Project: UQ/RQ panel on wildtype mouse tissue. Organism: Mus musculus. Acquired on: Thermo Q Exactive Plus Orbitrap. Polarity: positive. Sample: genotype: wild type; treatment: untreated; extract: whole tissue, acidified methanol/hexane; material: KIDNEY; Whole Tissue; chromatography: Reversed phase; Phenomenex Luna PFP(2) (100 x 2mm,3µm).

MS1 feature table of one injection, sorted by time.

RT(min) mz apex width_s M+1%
1.22 747.586 2.2e4 2 -
1.22 874.494 1.7e4 22 -
1.23 838.634 2.1e4 2 51
1.23 834.534 1.9e4 5 -
1.23 810.591 4.8e4 3 -
1.23 800.626 1.9e4 2 -
1.24 804.574 3.4e4 2 -
1.24 817.588 1.9e4 28 -
1.24 858.529 2.6e4 2 -
1.24 833.589 2.3e4 3 -
1.25 758.225 2.8e4 53 -
1.25 880.605 1.9e4 6 -
1.25 884.528 2.1e4 17 -
1.25 811.611 1.9e4 5 -
1.25 781.571 1.9e4 12 -
1.27 784.527 3.7e4 2 -
1.27 762.579 2.8e4 1 -
1.27 840.539 2.2e4 10 -
1.27 801.701 1.8e4 1 -
1.28 747.582 1.8e4 2 -
1.28 804.581 4.3e4 3 -
1.28 880.583 1.8e4 4 -
1.29 884.530 2.2e4 6 -
1.29 853.514 2.0e4 12 -
1.29 800.627 2.4e4 5 -
1.29 805.569 2.3e4 25 -
1.29 731.600 1.8e4 2 -
1.30 601.522 3.7e4 173 -
1.30 834.537 1.7e4 2 -
1.30 762.569 3.2e4 2 -
1.31 890.592 2.6e4 34 -
1.32 798.541 1.8e4 7 -
1.32 815.702 6.6e4 25 -
1.32 840.548 2.5e4 2 -
1.32 829.548 1.8e4 32 -
1.32 880.606 1.9e4 1 -
1.32 781.577 1.7e4 3 -
1.33 853.509 1.8e4 1 -
1.33 811.614 1.9e4 4 -
1.33 692.522 2.0e4 21 -
1.34 784.524 3.7e4 3 -
1.34 762.569 3.2e4 2 -
1.34 859.539 2.4e4 8 -
1.35 758.222 2.5e4 11 -
1.35 830.534 2.8e4 8 47
1.36 817.591 2.1e4 8 -
1.36 858.528 2.3e4 2 -
1.36 800.632 1.8e4 2 -
1.37 716.543 6.1e4 4 40
1.37 838.634 2.2e4 4 -
1.37 769.267 1.9e4 2 -
1.37 731.591 1.8e4 11 -
1.37 798.544 1.7e4 1 -
1.38 747.578 1.8e4 3 -
1.39 814.662 2.1e4 4 -
1.39 801.700 1.9e4 3 -
1.39 931.530 1.8e4 4 -
1.39 804.565 3.5e4 8 -
1.39 762.547 3.2e4 1 -
1.39 858.514 2.8e4 1 -
1.39 869.469 1.7e4 2 72
1.40 885.547 2.5e4 24 -
1.40 830.553 2.9e4 3 -
1.40 822.464 2.9e4 20 -
1.40 800.627 1.9e4 4 -
1.40 833.589 1.9e4 3 -
1.41 840.538 2.4e4 9 -
1.42 830.537 2.6e4 1 -
1.42 858.533 2.8e4 5 -
1.42 815.544 3.3e4 2 -
1.43 931.524 1.8e4 7 -
1.43 815.533 3.5e4 2 -
1.43 762.575 2.8e4 3 -
1.44 859.539 2.3e4 10 -
1.44 820.584 1.8e4 8 -
1.44 747.581 1.7e4 4 -
1.45 768.782 3.6e4 11 -
1.45 810.590 4.9e4 21 -
1.45 785.520 2.2e4 45 -
1.45 818.582 3.4e4 44 -
1.46 907.622 3.2e4 55 -
1.47 857.527 2.2e4 25 -
1.47 814.655 2.1e4 3 -
1.47 815.537 3.2e4 1 -
1.47 758.231 2.6e4 7 -
1.47 858.519 2.8e4 2 -
1.47 762.590 2.8e4 2 -
1.47 856.520 2.8e4 24 -
1.48 830.551 3.2e4 14 -
1.48 769.848 2.1e4 9 -
1.48 834.532 2.0e4 2 -
1.49 772.568 3.9e4 63 -
1.49 817.585 1.9e4 4 -
1.51 762.582 2.7e4 3 49
1.51 680.479 2.6e4 82 -
1.51 819.580 1.9e4 44 -
1.51 869.472 1.8e4 2 72
1.51 815.704 6.0e4 14 -
1.51 768.847 4.7e4 74 -
1.51 858.531 2.8e4 2 -
1.51 834.592 2.3e4 6 -
1.52 768.929 1.7e4 5 -
1.52 754.552 2.8e4 13 -
1.53 758.229 2.3e4 2 -
1.53 817.587 2.1e4 5 -
1.53 833.588 2.0e4 11 -
1.54 815.545 2.8e4 2 -
1.54 838.631 1.9e4 1 -
1.55 768.265 5.0e4 61 47
1.55 697.210 3.3e4 3 41
1.55 769.332 1.9e4 1 -
1.55 884.532 2.2e4 16 -
1.55 784.526 3.5e4 2 -
1.55 868.475 3.3e4 62 -
1.56 758.221 2.4e4 2 -
1.56 800.627 1.9e4 7 -
1.56 768.181 1.7e4 13 -
1.57 822.463 2.8e4 24 -
1.57 684.189 4.0e4 1 -
1.57 815.531 2.8e4 6 -
1.58 801.680 1.8e4 20 -
1.59 779.574 2.8e4 27 -
1.59 739.546 2.2e4 14 -
1.59 861.537 1.7e4 2 -
1.59 769.445 3.5e4 3 -
1.59 722.509 1.8e4 18 -
1.60 615.183 3.9e4 9 -
1.60 784.525 3.6e4 2 -
1.60 826.472 1.7e4 1 -
1.60 684.174 5.2e4 5 -
1.60 815.545 3.0e4 8 -
1.60 727.549 2.5e4 29 -
1.60 869.485 1.8e4 11 -
1.61 731.592 2.1e4 9 -
1.61 876.542 2.0e4 6 -
1.61 685.190 2.9e4 3 -
1.61 826.498 1.9e4 2 -
1.61 786.321 1.8e4 5 73
1.61 885.545 2.3e4 26 -
1.62 802.297 4.1e4 9 54
1.62 730.569 3.5e4 20 -
1.62 828.539 2.8e4 4 -
1.62 762.601 2.7e4 2 -
1.62 655.207 1.8e4 7 -
1.62 880.602 1.7e4 1 -
1.63 619.185 2.6e4 8 -
1.63 854.563 2.1e4 7 -
1.63 859.522 3.9e4 9 -
1.63 814.657 2.6e4 7 -
1.63 747.483 2.1e4 3 -
1.63 933.541 1.7e4 22 -
1.64 762.610 2.7e4 3 -
1.64 768.324 5.5e4 10 -
1.65 747.469 3.5e4 4 -
1.65 725.181 1.8e4 7 -
1.65 840.536 3.0e4 19 -
1.66 860.527 4.2e4 10 -
1.66 861.544 3.4e4 6 -
1.66 835.520 1.7e4 2 -
1.66 854.550 2.1e4 1 -
1.67 858.513 5.2e4 10 -
1.67 764.548 2.5e4 2 -
1.67 824.476 1.9e4 9 -
1.67 874.515 1.7e4 7 -
1.67 814.657 2.2e4 1 -
1.67 748.524 4.7e4 47 -
1.67 826.480 2.8e4 6 -
1.67 716.530 2.2e4 1 -
1.67 704.586 2.2e4 18 -
1.67 920.482 2.1e4 6 65
1.68 684.185 3.4e4 3 -
1.68 768.784 2.8e4 3 -
1.68 686.543 2.6e4 3 -
1.68 845.538 1.8e4 9 -
1.68 907.600 2.4e4 1 -
1.69 912.565 3.5e4 32 -
1.69 685.202 2.3e4 7 -
1.69 856.511 2.2e4 3 -
1.69 781.563 1.9e4 1 -
1.70 828.543 3.0e4 11 -
1.70 825.473 2.4e4 12 -
1.70 844.531 2.3e4 7 -
1.70 854.565 2.1e4 2 -
1.70 784.524 3.7e4 1 -
1.70 754.564 2.0e4 1 -
1.70 869.473 1.7e4 1 -
1.71 854.573 2.4e4 1 -
1.71 880.598 1.8e4 3 -
1.71 830.569 2.7e4 4 -
1.72 684.195 3.5e4 5 -
1.72 758.227 2.8e4 25 -
1.72 834.527 2.4e4 1 -
1.72 800.614 1.8e4 3 -
1.72 814.657 2.6e4 3 -
1.72 898.596 2.0e4 2 -
1.72 831.559 2.0e4 10 -
1.73 680.477 2.0e4 1 -
1.73 844.525 1.9e4 4 -
1.73 731.597 1.9e4 13 -
1.73 826.476 2.0e4 1 -
1.74 858.483 2.5e4 1 -
1.74 834.514 2.0e4 5 -
1.74 826.494 1.8e4 3 -
1.75 642.516 3.0e4 4 44
1.75 800.631 2.1e4 3 -
1.75 769.846 2.1e4 1 -
1.75 854.567 1.8e4 2 -
1.76 785.518 2.1e4 27 -
1.76 814.653 2.6e4 7 -
1.76 869.480 1.7e4 2 -
1.76 758.223 2.6e4 4 -
1.77 858.513 3.3e4 10 78
1.77 926.518 2.4e4 26 -
1.77 838.549 5.1e4 16 -
1.77 781.571 1.9e4 25 -
1.77 763.461 1.9e4 5 -
1.78 876.616 2.7e4 2 -
1.78 853.513 3.2e4 23 -
1.78 781.570 2.2e4 12 -
1.79 815.550 2.6e4 5 -
1.79 874.482 2.2e4 3 -
1.79 801.698 1.8e4 2 -
1.80 852.505 5.4e4 43 -
1.80 884.531 2.1e4 24 -
1.80 857.526 1.7e4 8 -
1.80 817.593 1.9e4 10 -
1.80 927.521 1.8e4 17 -
1.80 800.629 1.8e4 4 -
1.81 834.528 1.8e4 3 -
1.81 784.522 3.7e4 1 -
1.82 815.550 2.9e4 4 -
1.82 685.205 2.3e4 141 -
1.83 769.447 3.4e4 5 -
1.83 817.582 2.0e4 1 -
1.83 830.568 3.7e4 5 -
1.83 769.267 2.2e4 10 -
1.83 854.542 1.7e4 3 -
1.83 754.555 2.3e4 7 -
1.84 810.614 4.5e4 2 -
1.84 784.525 3.4e4 1 -
1.84 874.494 1.9e4 18 -
1.84 815.710 5.6e4 5 -
1.84 941.485 1.9e4 38 -
1.85 762.610 2.7e4 3 -
1.86 840.538 2.1e4 4 -
1.86 869.488 1.7e4 15 -
1.86 859.534 2.6e4 15 -
1.87 815.696 5.9e4 2 -
1.87 876.577 1.8e4 4 -
1.87 834.593 2.5e4 6 -
1.88 833.588 1.7e4 19 -
1.88 830.556 3.9e4 5 -
1.89 828.545 2.9e4 51 -
1.89 861.624 5.1e4 4 -
1.89 810.591 4.6e4 19 -
1.89 814.646 2.6e4 14 -
1.89 831.574 1.9e4 4 -
1.89 762.612 3.0e4 4 -
1.89 856.525 2.5e4 5 -
1.90 814.545 6.8e4 6 -
1.90 842.606 2.4e4 5 -
1.90 731.606 2.0e4 3 -
1.90 862.632 2.5e4 4 -
1.90 859.538 2.2e4 3 -
1.90 838.632 2.2e4 2 -
1.91 889.577 6.6e4 195 -
1.92 858.523 2.8e4 6 -
1.92 784.511 3.6e4 1 -
1.92 747.576 1.9e4 5 -
1.92 684.202 3.5e4 140 -
1.93 768.785 3.1e4 19 -
1.93 769.850 1.9e4 11 -
1.93 890.593 2.8e4 50 25
1.95 856.515 2.4e4 9 -
1.95 840.540 2.2e4 6 -
1.96 822.461 2.2e4 5 -
1.96 731.595 1.8e4 7 -
1.97 754.559 2.7e4 9 -
1.98 704.585 1.9e4 1 -
1.98 762.614 3.1e4 2 -
1.99 815.554 2.7e4 8 -
1.99 759.221 2.4e4 125 -
2.00 885.546 2.1e4 16 -
2.00 700.533 1.9e4 7 -
2.01 800.634 1.8e4 1 -
2.01 822.462 1.8e4 3 -
2.01 704.585 2.1e4 8 -
2.02 810.590 4.8e4 7 -
2.02 828.551 2.4e4 2 -
2.03 764.540 3.3e4 32 -
2.03 876.556 2.1e4 1 57
2.04 635.540 1.9e4 40 -
2.04 817.585 2.2e4 14 -
2.05 858.528 2.6e4 2 -
2.05 840.548 2.5e4 2 -
2.05 815.535 2.4e4 2 -
2.05 876.543 1.8e4 2 -
2.06 762.613 3.0e4 4 -
2.07 856.512 2.1e4 3 -
2.07 856.521 1.9e4 8 -
2.08 810.614 4.7e4 2 -
2.08 762.593 2.7e4 1 -
2.08 817.594 1.8e4 2 -
2.10 769.848 1.7e4 4 -
2.10 814.546 6.6e4 8 -
2.10 762.612 3.3e4 8 -
2.11 929.778 2.0e4 165 -
2.11 838.631 2.3e4 1 -
2.11 833.243 1.9e4 88 -
2.12 814.643 2.8e4 2 -
2.13 907.617 3.6e4 136 -
2.13 880.617 2.4e4 4 -
2.13 731.600 2.1e4 12 -
2.13 700.535 1.8e4 4 -
2.13 781.570 2.5e4 13 -
2.13 834.533 1.8e4 2 -
2.14 859.536 2.3e4 5 -
2.15 716.535 2.1e4 36 -
2.15 698.555 1.9e4 3 -
2.15 630.553 5.8e4 193 -
2.15 838.633 2.1e4 1 -
2.16 798.539 5.8e4 77 -
2.16 860.624 5.0e4 4 55
2.16 814.548 6.2e4 2 -
2.17 900.596 2.5e4 4 -
2.17 902.575 2.2e4 9 -
2.17 862.623 1.9e4 9 -
2.17 785.612 1.7e4 3 -
2.17 840.558 2.0e4 2 -
2.17 704.580 1.9e4 9 -
2.17 840.542 2.2e4 12 -
2.17 801.696 1.9e4 2 -
2.17 856.518 1.9e4 5 -
2.18 781.572 2.3e4 3 -
2.18 817.584 2.1e4 7 -
2.18 815.561 2.6e4 3 -
2.19 885.543 1.9e4 3 -
2.19 802.567 1.8e4 3 -
2.20 838.633 1.8e4 2 56
2.20 814.548 6.0e4 4 -
2.20 814.642 2.8e4 1 -
2.20 785.617 1.7e4 3 -
2.21 815.541 2.5e4 1 -
2.22 799.544 3.2e4 73 -
2.23 834.534 2.0e4 1 -
2.23 814.525 6.5e4 2 -
2.23 731.594 1.9e4 6 -
2.24 817.585 1.8e4 3 -
2.24 858.521 2.9e4 20 -
2.24 738.539 2.1e4 21 -
2.25 838.551 3.8e4 14 -
2.25 834.532 1.9e4 2 -
2.25 814.643 2.9e4 2 -
2.25 785.517 1.7e4 11 -
2.26 880.594 1.8e4 3 -
2.26 885.542 1.8e4 3 -
2.26 815.560 2.5e4 3 -
2.26 868.477 2.4e4 9 -
2.27 814.526 6.6e4 2 -
2.28 815.539 2.5e4 3 -
2.28 817.583 1.8e4 6 -
2.28 834.239 1.8e4 28 -
2.29 885.547 1.8e4 11 -
2.29 704.574 2.1e4 8 -
2.30 785.619 1.7e4 3 -
2.31 815.563 2.1e4 2 -
2.31 884.529 1.7e4 18 -
2.32 859.533 2.5e4 91 -
2.32 852.513 2.4e4 1 -
2.33 880.596 1.9e4 6 -
2.35 765.533 1.9e4 2 -
2.37 772.575 2.3e4 1 -
2.37 814.551 5.6e4 1 -
2.37 815.544 2.9e4 4 -
2.38 762.613 3.1e4 11 -
2.39 838.550 3.4e4 1 -
2.39 772.565 2.3e4 1 -
2.39 758.227 3.0e4 118 -
2.39 876.548 2.3e4 29 52
2.39 722.507 2.0e4 44 -
2.40 731.600 2.0e4 10 -
2.40 772.571 2.4e4 4 -
2.41 844.620 1.9e4 4 -
2.41 820.605 1.7e4 2 -
2.43 762.592 3.0e4 2 -
2.43 815.544 2.7e4 2 -
2.44 814.527 6.7e4 7 -
2.44 785.611 2.4e4 7 -
2.44 832.239 1.9e4 1 -
2.45 810.589 4.9e4 28 -
2.45 880.606 1.8e4 4 -
2.45 817.581 1.8e4 3 -
2.46 815.541 2.8e4 3 -
2.46 852.510 2.4e4 5 -
2.46 785.619 1.8e4 2 -
2.46 885.544 1.8e4 7 -
2.46 840.540 1.8e4 1 -
2.48 858.521 2.3e4 8 -
2.49 734.573 3.8e4 7 -
2.49 801.700 1.8e4 3 -
